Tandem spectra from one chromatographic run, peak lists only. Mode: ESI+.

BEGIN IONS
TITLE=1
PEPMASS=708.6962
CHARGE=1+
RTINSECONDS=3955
633.782 43
651.601 105
652.706 39
653.628 999
690.934 62
691.789 130
692.780 67
END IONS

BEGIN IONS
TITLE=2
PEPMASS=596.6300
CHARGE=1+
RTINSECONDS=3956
173.110 90
201.108 290
239.243 165
240.228 180
267.255 484
268.254 527
269.258 195
295.315 419
296.332 640
297.302 272
300.358 121
301.300 113
323.345 242
324.339 434
328.378 174
521.714 73
543.752 64
560.594 114
561.747 189
577.756 191
578.718 929
579.679 999
END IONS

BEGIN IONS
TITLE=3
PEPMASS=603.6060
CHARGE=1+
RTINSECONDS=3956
252.283 615
253.283 280
309.285 69
323.332 86
337.358 95
351.384 94
365.379 103
379.412 117
393.399 108
407.442 114
421.458 125
435.473 138
449.499 114
463.532 119
477.531 137
491.566 85
505.593 106
519.602 124
533.587 92
547.630 75
567.669 87
585.708 999
END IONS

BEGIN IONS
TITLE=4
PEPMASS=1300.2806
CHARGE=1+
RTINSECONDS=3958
613.441 103
667.671 143
673.576 183
692.763 81
693.648 80
694.706 95
695.765 107
708.622 83
723.634 160
825.783 88
939.947 77
992.115 100
1080.142 87
1114.038 81
1212.196 110
1240.313 299
1241.177 178
1243.954 100
1282.260 878
1283.315 233
1286.234 94
1300.266 999
END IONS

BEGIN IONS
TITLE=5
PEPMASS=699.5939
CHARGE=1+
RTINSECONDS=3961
269.295 55
357.332 438
375.361 148
429.375 999
430.030 38
447.392 40
680.855 48
681.731 512
END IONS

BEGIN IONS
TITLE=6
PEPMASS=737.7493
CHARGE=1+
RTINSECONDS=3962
123.117 155
149.060 122
159.028 74
184.073 999
185.077 325
186.078 282
188.905 82
217.124 185
252.736 108
288.957 97
297.674 87
374.250 96
428.962 86
482.716 84
485.289 127
527.903 104
575.436 80
625.471 286
681.535 457
END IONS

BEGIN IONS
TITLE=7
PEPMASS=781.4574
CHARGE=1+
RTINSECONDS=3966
340.037 156
389.414 407
407.462 999
764.325 325
END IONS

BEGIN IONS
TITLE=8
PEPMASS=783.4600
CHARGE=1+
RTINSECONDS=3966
184.052 31
340.082 128
341.118 75
342.041 140
389.370 387
407.458 999
408.482 414
723.691 242
724.744 114
764.901 112
765.879 329
766.490 686
END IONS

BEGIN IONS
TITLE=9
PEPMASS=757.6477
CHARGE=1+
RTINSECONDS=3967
184.158 51
429.191 41
503.369 53
505.509 69
616.878 80
626.914 51
644.791 80
645.716 85
669.711 32
672.900 122
683.788 62
697.802 115
698.688 86
699.825 433
701.840 39
711.744 76
713.983 34
721.877 87
725.955 121
738.915 185
739.863 999
740.818 120
END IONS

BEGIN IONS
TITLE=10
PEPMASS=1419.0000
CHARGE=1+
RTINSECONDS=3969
617.778 226
784.766 333
793.698 369
811.688 251
814.636 186
823.900 225
826.779 211
1095.144 188
1214.739 409
1235.174 309
1287.247 264
1303.088 220
1341.215 223
1355.009 189
1358.506 275
1359.283 434
1361.244 346
1383.815 388
1386.587 249
1400.623 384
1401.303 999
1402.066 259
END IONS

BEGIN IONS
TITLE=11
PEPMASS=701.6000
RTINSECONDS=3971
269.220 63
270.247 43
357.315 353
358.320 490
359.296 360
375.297 107
376.348 140
377.352 112
385.410 31
386.382 32
429.372 570
430.369 985
431.359 869
641.683 31
643.769 45
669.812 34
681.920 89
682.762 705
683.725 999
684.776 54
END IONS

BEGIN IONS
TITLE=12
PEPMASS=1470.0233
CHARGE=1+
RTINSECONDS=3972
575.622 165
600.730 195
834.790 143
847.675 219
848.851 291
851.651 237
853.065 253
853.683 241
866.838 174
869.740 223
871.695 405
879.709 999
880.977 132
895.545 177
897.650 644
898.578 207
1153.104 142
1315.334 163
1411.260 204
1413.311 137
1435.505 206
1452.737 189
END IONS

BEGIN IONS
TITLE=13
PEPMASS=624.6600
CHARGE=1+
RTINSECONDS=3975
267.290 102
268.274 105
300.352 999
323.389 144
324.373 200
325.344 59
328.386 61
338.400 58
588.752 49
605.795 237
606.783 600
END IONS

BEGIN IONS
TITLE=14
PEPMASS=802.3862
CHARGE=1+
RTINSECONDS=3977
184.037 999
184.939 87
661.742 630
741.844 61
742.808 60
743.759 49
745.005 32
759.751 47
769.954 39
770.911 32
783.913 366
784.899 390
785.971 34
END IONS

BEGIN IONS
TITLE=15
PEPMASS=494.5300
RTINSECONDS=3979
439.291 999
477.553 269
END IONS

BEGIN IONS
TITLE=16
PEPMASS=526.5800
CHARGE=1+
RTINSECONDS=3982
507.847 999
508.834 41
END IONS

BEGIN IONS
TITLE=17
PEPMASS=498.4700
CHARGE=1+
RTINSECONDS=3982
268.300 5
269.303 7
479.538 8
483.438 6
498.465 999
END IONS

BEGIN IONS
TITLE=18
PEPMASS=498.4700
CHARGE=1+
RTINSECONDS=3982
479.671 999
480.581 701
END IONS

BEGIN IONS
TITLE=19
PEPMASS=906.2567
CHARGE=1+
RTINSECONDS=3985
147.065 31
149.045 453
167.055 137
184.073 151
207.032 35
221.084 574
225.042 447
239.094 383
266.999 40
281.051 312
285.009 326
295.103 53
299.061 529
341.017 460
344.976 101
355.069 999
359.028 869
400.984 127
415.036 195
418.994 87
429.088 335
475.002 48
END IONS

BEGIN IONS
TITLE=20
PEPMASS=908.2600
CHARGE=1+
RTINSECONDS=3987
149.044 914
167.055 214
221.083 861
225.042 707
239.094 519
281.051 384
285.009 420
299.061 690
300.062 222
301.058 195
341.017 489
342.018 241
343.015 284
355.069 979
356.069 468
357.066 630
359.027 999
360.028 480
361.025 522
429.087 201
430.088 175
431.086 206
END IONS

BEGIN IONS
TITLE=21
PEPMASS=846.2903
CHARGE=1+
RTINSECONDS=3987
125.000 50
149.045 461
167.055 149
184.073 999
185.076 74
207.031 50
209.011 32
221.084 651
225.042 724
227.022 34
239.094 403
281.051 210
285.009 54
295.102 62
299.061 346
355.069 57
END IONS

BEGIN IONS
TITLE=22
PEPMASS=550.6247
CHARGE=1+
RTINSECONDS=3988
228.231 43
242.247 81
256.263 50
270.279 35
284.294 999
294.315 89
296.331 96
298.310 54
300.326 177
312.326 38
340.357 41
532.586 72
END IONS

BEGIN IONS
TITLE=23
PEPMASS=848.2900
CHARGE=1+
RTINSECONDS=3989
149.044 658
167.055 226
184.073 567
221.083 999
222.084 221
223.080 210
225.042 852
226.043 182
227.038 178
239.094 649
240.095 120
241.091 119
281.050 193
282.051 89
295.102 232
296.102 85
297.099 81
299.061 313
300.061 115
301.058 137
355.069 85
369.122 76
END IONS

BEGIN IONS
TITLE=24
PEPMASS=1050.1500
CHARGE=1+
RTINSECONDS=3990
524.575 490
525.579 999
526.582 519
END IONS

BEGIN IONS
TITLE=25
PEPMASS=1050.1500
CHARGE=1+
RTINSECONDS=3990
524.775 588
525.673 999
526.592 459
END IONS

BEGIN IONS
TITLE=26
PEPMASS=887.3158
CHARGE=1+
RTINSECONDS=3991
541.443 56
603.636 64
631.520 77
769.077 63
798.986 56
799.867 81
826.151 70
827.033 237
827.906 219
828.887 135
829.906 64
841.010 59
843.094 57
843.927 101
850.937 109
851.941 83
852.906 61
854.977 105
855.931 143
868.948 999
870.033 756
871.001 97
END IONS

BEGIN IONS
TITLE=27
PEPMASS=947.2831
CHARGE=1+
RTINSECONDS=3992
655.766 93
744.559 57
815.891 77
829.773 64
859.008 51
859.769 53
869.004 57
870.666 85
884.138 83
885.275 59
886.992 183
887.931 143
889.021 122
898.005 50
901.079 110
911.002 137
911.993 276
915.022 150
916.004 138
929.030 999
929.994 663
931.112 65
END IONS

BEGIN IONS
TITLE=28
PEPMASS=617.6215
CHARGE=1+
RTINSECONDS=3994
253.228 68
267.287 102
281.307 93
295.288 105
309.354 110
323.361 109
337.369 119
351.403 130
365.423 141
379.468 115
393.474 148
407.445 122
421.483 106
435.506 96
463.549 86
477.513 96
519.590 78
533.672 82
547.643 82
561.658 77
581.713 92
599.708 999
END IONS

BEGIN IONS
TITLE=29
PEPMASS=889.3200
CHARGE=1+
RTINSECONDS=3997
532.663 62
631.801 50
632.736 81
689.812 65
801.648 58
804.768 60
812.794 82
815.815 48
826.951 82
828.917 174
829.836 354
830.783 333
831.815 238
843.224 81
845.054 89
852.920 48
854.001 123
857.023 159
857.926 97
870.977 999
871.915 823
872.964 117
END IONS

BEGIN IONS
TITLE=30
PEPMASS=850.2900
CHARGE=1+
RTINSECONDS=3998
149.044 100
184.073 999
185.076 31
221.083 124
222.084 49
223.080 60
225.042 119
226.043 40
227.038 69
239.094 81
240.094 31
241.091 47
299.059 32
301.058 35
END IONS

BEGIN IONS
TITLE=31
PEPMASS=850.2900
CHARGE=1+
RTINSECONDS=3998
184.032 543
221.034 441
222.080 272
223.038 355
281.086 174
283.150 291
295.132 461
296.121 290
297.062 507
298.107 283
369.110 387
370.131 385
371.132 800
372.143 333
373.124 251
670.848 201
709.795 182
790.725 576
791.698 527
807.674 167
831.971 498
833.044 999
END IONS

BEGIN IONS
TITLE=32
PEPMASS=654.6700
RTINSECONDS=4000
95.085 40
97.101 52
111.116 39
266.283 86
267.286 92
278.288 45
284.294 151
285.299 216
286.300 127
302.306 99
303.308 162
304.312 63
368.386 42
369.394 54
542.377 51
594.540 104
597.441 94
598.445 999
607.657 53
618.645 89
635.689 157
636.654 727
END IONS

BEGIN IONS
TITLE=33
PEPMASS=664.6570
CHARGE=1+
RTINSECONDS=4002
551.417 32
552.394 122
607.410 140
608.459 999
629.622 116
646.696 243
647.663 79
END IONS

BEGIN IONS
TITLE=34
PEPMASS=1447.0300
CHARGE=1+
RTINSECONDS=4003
573.524 215
604.695 200
838.946 181
840.812 191
842.904 328
845.651 338
846.682 186
847.547 252
853.616 337
854.724 273
871.580 833
872.677 354
873.722 396
874.657 245
898.638 276
899.931 224
900.644 441
1048.112 179
1181.166 199
1413.772 227
1428.478 215
1429.341 999
END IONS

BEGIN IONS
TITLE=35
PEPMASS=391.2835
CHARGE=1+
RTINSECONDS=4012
71.083 65
113.057 250
149.003 750
166.959 156
260.987 201
279.141 999
373.373 58
END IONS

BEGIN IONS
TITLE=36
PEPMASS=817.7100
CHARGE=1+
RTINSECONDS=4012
183.999 999
185.016 155
185.992 50
676.649 61
757.933 35
785.882 50
799.746 429
800.733 42
END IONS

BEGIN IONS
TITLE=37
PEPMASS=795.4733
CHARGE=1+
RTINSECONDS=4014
184.122 77
264.262 310
340.030 126
403.477 375
421.476 999
614.761 336
615.758 386
616.825 61
617.760 78
632.858 120
633.812 121
654.720 231
735.929 66
736.853 100
738.984 60
739.783 167
763.929 33
776.984 114
777.887 409
778.695 273
END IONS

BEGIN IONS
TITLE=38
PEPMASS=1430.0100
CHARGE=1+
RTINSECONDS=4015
805.718 310
820.734 321
822.870 358
823.608 264
847.801 253
850.645 306
852.582 470
859.812 370
1043.928 368
1142.370 281
1199.410 263
1208.721 305
1230.495 258
1275.240 245
1342.131 358
1370.357 705
1385.591 365
1394.434 250
1396.601 249
1397.980 999
1400.443 441
1412.454 763
END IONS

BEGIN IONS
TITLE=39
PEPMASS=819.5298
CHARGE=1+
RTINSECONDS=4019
184.036 193
185.077 50
322.049 129
445.517 606
463.526 999
634.660 48
678.775 40
800.967 109
802.009 233
802.677 161
END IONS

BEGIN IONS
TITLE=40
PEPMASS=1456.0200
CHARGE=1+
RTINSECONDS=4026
541.347 158
577.685 240
578.722 178
769.589 163
829.905 381
850.483 185
851.663 165
852.593 347
853.684 298
865.685 407
867.550 242
875.672 265
876.585 226
878.575 999
879.686 834
880.598 205
881.664 268
1324.189 270
1412.615 154
1437.623 634
1438.423 808
1439.072 161
END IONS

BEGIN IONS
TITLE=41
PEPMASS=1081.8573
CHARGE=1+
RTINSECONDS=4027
351.316 121
445.343 120
449.252 999
473.467 595
475.448 90
477.503 110
479.408 265
557.747 99
604.718 145
605.684 178
606.726 253
669.614 101
781.696 114
825.745 88
1021.520 227
1022.187 233
1036.122 120
1046.152 105
1050.002 508
1063.102 330
1064.148 916
1065.113 175
END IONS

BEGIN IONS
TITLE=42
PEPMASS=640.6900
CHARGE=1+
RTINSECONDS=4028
568.741 31
604.821 142
605.841 267
622.800 999
623.773 153
END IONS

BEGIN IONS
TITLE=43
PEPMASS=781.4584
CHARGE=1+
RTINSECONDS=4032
340.037 163
389.454 428
392.432 53
393.421 38
407.455 999
640.726 47
656.783 44
664.951 31
721.548 114
722.644 62
724.743 32
725.774 47
746.780 49
762.960 106
764.225 539
END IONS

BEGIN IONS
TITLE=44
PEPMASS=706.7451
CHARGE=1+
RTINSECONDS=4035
184.043 449
454.269 37
565.706 41
579.553 144
580.456 366
581.466 85
590.741 51
643.801 41
646.833 90
647.828 30
648.755 187
660.754 49
661.828 39
670.770 69
671.737 41
674.889 56
676.851 34
687.947 116
688.814 999
689.817 458
END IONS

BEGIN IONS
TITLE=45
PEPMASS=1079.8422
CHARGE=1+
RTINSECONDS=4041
473.478 256
474.442 276
477.482 428
487.579 238
505.487 183
525.680 163
526.658 209
527.812 140
553.797 343
554.940 396
555.881 162
667.653 153
729.649 165
778.821 144
779.754 274
795.813 140
823.702 284
1020.087 247
1021.395 152
1048.054 933
1061.216 403
1062.088 999
END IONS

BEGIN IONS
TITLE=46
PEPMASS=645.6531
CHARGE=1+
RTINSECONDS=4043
337.315 62
351.410 61
365.384 68
379.458 77
393.441 91
407.428 90
421.505 95
435.484 127
449.511 105
463.522 126
477.571 120
491.546 111
505.613 112
519.578 122
533.641 87
547.673 87
561.740 113
575.636 82
587.745 71
589.744 78
609.812 106
627.783 999
END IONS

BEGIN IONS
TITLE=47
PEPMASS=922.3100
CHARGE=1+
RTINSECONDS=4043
149.045 681
167.055 210
184.073 999
185.077 75
221.084 924
222.084 202
223.080 175
225.042 865
226.042 193
227.038 165
239.094 585
240.095 148
241.091 104
281.051 255
282.051 95
295.102 191
296.103 77
299.061 425
300.062 150
301.058 145
355.069 87
524.574 71
END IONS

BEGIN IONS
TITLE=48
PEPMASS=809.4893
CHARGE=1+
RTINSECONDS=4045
340.056 124
417.486 408
435.510 999
792.374 262
END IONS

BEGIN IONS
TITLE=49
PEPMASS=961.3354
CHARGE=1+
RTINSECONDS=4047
811.814 31
901.033 59
902.016 85
902.943 38
925.028 76
926.037 359
926.932 236
928.993 35
930.054 40
943.076 325
943.983 999
944.935 465
END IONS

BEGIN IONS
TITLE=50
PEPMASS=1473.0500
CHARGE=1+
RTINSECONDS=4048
846.849 362
848.806 246
867.974 176
870.992 321
871.767 573
873.589 265
874.692 295
877.672 263
878.695 999
879.698 294
880.699 195
895.653 246
896.663 205
897.746 502
898.684 601
1167.013 229
1336.570 176
1412.438 178
1413.196 322
1414.229 238
1454.460 244
1455.502 411
END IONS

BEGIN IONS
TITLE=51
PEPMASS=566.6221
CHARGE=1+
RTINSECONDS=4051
267.235 69
281.299 100
282.301 117
298.292 37
299.319 31
300.352 351
309.327 116
310.316 64
328.342 34
370.397 85
547.672 54
548.772 224
549.660 999
END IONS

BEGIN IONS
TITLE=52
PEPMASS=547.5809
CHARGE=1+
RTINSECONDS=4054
123.138 71
151.106 140
165.153 55
179.220 73
193.195 97
267.202 65
281.325 63
295.297 90
337.392 121
351.399 87
365.431 86
393.473 137
407.488 133
421.506 108
435.523 118
445.536 54
474.535 69
491.687 83
515.508 56
528.741 59
529.665 999
530.595 415
END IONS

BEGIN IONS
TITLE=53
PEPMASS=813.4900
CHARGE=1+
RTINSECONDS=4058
184.047 999
208.038 31
342.085 78
418.507 95
435.507 60
436.495 183
437.492 375
439.515 87
606.754 43
628.712 240
753.833 135
754.848 63
755.972 83
777.792 52
781.949 60
794.996 222
795.943 956
796.931 128
END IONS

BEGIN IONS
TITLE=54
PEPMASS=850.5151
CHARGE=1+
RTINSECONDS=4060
183.944 397
538.582 79
565.604 107
576.655 139
594.578 93
607.020 100
665.680 77
688.691 65
709.806 96
750.883 62
763.719 106
790.862 173
791.755 537
792.741 64
794.821 168
806.714 69
815.940 82
817.985 117
818.960 253
832.016 349
832.911 999
833.983 227
END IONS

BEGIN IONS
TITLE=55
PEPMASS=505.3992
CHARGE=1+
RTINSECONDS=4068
125.166 41
151.117 35
235.272 68
253.142 67
281.259 68
283.093 69
351.414 58
365.389 42
407.375 75
429.439 61
431.416 37
433.455 39
445.431 75
447.307 111
459.393 45
461.528 60
469.547 59
473.438 72
487.526 999
488.585 118
496.252 32
496.958 42
END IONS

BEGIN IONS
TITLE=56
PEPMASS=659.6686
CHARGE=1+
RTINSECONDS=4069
267.290 63
281.313 66
295.344 85
309.332 101
323.308 112
337.386 90
393.477 115
407.497 117
421.513 81
435.495 85
449.525 83
491.652 81
519.686 86
533.632 81
575.797 68
589.683 68
601.777 92
603.732 83
613.771 63
623.785 101
641.804 999
642.699 83
END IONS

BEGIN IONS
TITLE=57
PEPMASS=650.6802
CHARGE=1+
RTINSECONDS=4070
295.346 87
323.372 110
326.381 189
340.405 72
354.434 127
368.456 48
537.750 40
592.742 34
604.775 31
632.769 999
633.732 228
END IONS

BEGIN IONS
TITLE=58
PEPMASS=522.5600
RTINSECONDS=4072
504.562 999
END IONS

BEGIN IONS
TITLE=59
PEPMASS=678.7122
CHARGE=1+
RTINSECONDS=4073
217.122 6
338.378 7
352.393 171
353.396 40
356.389 26
357.392 5
366.373 175
367.376 45
370.368 9
660.702 101
661.705 60
678.712 999
END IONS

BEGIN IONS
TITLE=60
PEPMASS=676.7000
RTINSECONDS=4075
364.299 35
366.448 95
393.457 137
421.495 86
422.471 51
536.759 37
537.793 37
602.823 53
603.785 249
604.763 321
616.829 62
618.094 44
618.811 72
630.823 52
640.866 61
641.797 91
643.811 241
644.899 386
648.863 72
657.900 80
658.828 999
659.813 724
END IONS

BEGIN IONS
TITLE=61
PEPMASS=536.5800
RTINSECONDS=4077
281.090 203
503.189 338
519.167 999
END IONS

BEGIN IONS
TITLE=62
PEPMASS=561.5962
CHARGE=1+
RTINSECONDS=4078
123.118 63
137.097 49
151.129 77
165.104 86
253.298 58
292.345 78
295.334 79
309.344 90
323.396 89
337.399 104
365.431 90
393.468 124
407.431 105
477.567 154
489.545 111
491.682 99
503.579 56
505.721 127
529.518 153
542.766 63
543.683 999
544.661 80
END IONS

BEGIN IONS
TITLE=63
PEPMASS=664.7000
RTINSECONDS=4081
551.385 41
552.448 141
607.690 161
608.532 999
611.768 53
629.776 416
646.810 222
647.769 134
END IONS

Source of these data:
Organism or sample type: Homo sapiens
Acquired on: LTQ Orbitrap Velos
Run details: method: lipidomics LC-MS/MS, HSST3 column, positive mode; treatment: icMERS-CoV infection; material: primary lung fibroblasts; time: 12 h
Project: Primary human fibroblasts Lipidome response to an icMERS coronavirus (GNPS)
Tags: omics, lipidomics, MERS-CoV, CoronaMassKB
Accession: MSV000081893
